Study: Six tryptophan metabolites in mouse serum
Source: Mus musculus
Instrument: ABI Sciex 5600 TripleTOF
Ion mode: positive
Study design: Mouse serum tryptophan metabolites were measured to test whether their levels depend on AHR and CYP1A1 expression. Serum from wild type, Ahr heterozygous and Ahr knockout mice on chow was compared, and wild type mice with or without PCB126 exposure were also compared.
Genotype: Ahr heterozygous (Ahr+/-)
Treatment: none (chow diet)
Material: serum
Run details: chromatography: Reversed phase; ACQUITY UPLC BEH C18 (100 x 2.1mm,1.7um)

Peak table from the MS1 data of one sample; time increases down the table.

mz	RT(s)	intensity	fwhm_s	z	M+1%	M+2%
161.0950	1166	7.5e1	23	-	-	-
130.9346	1166	4.2e1	16	-	-	-
61.0394	1168	1.8e2	47	-	-	-
354.8329	1168	1.0e2	10	-	-	-
196.8859	1168	6.5e1	13	-	-	-
212.8813	1171	5.1e2	16	-	-	-
253.9085	1171	3.2e2	23	-	-	-
331.8851	1171	2.5e2	26	-	-	-
312.8061	1171	2.5e2	10	-	-	-
353.8336	1171	2.1e2	13	-	-	-
429.7343	1171	1.9e2	13	-	-	-
239.8886	1171	1.9e2	18	-	-	-
313.8107	1171	1.7e2	16	-	-	-
290.8562	1171	1.6e2	21	-	-	-
184.8835	1171	1.3e2	18	-	-	-
286.8810	1171	1.1e2	18	-	-	-
368.8417	1171	1.1e2	16	-	-	-
163.0752	1171	1.0e2	18	-	-	-
215.8885	1171	9.7e1	28	-	-	-
361.8116	1171	8.4e1	10	-	-	-
282.9103	1171	8.3e1	16	-	-	-
53.8441	1171	7.3e1	18	-	-	-
189.8647	1171	6.6e1	18	-	-	-
136.0623	1171	6.2e1	18	-	-	-
117.9579	1171	4.2e1	16	-	-	-
370.8354	1173	5.2e2	21	1	33	-
290.8600	1173	1.6e2	16	-	-	-
135.9267	1173	7.3e1	23	-	-	-
239.0872	1176	1.4e2	26	-	-	-
245.8552	1176	8.5e1	21	-	-	-
319.7829	1176	6.7e1	18	-	-	-
149.9560	1178	2.9e2	18	-	-	-
320.8746	1178	1.6e2	13	-	-	-
118.9368	1178	1.2e2	23	-	-	-
433.7270	1178	1.1e2	16	-	-	-
219.8982	1178	8.2e1	10	-	-	-
382.7884	1181	1.8e2	10	-	-	-
191.9353	1181	1.5e2	21	-	-	-
225.9124	1181	1.3e2	28	-	-	-
511.8184	1181	1.1e2	13	-	-	-
246.3702	1181	9.7e1	18	-	-	-
399.7559	1184	1.4e2	16	-	-	-
402.8052	1184	8.3e1	18	-	-	-
494.8123	1186	5.5e2	18	-	-	-
359.2045	1186	1.2e2	13	-	-	-
137.9867	1186	9.4e1	21	-	-	-
100.9427	1186	7.3e1	18	-	-	-
129.9533	1189	7.6e1	18	-	-	-
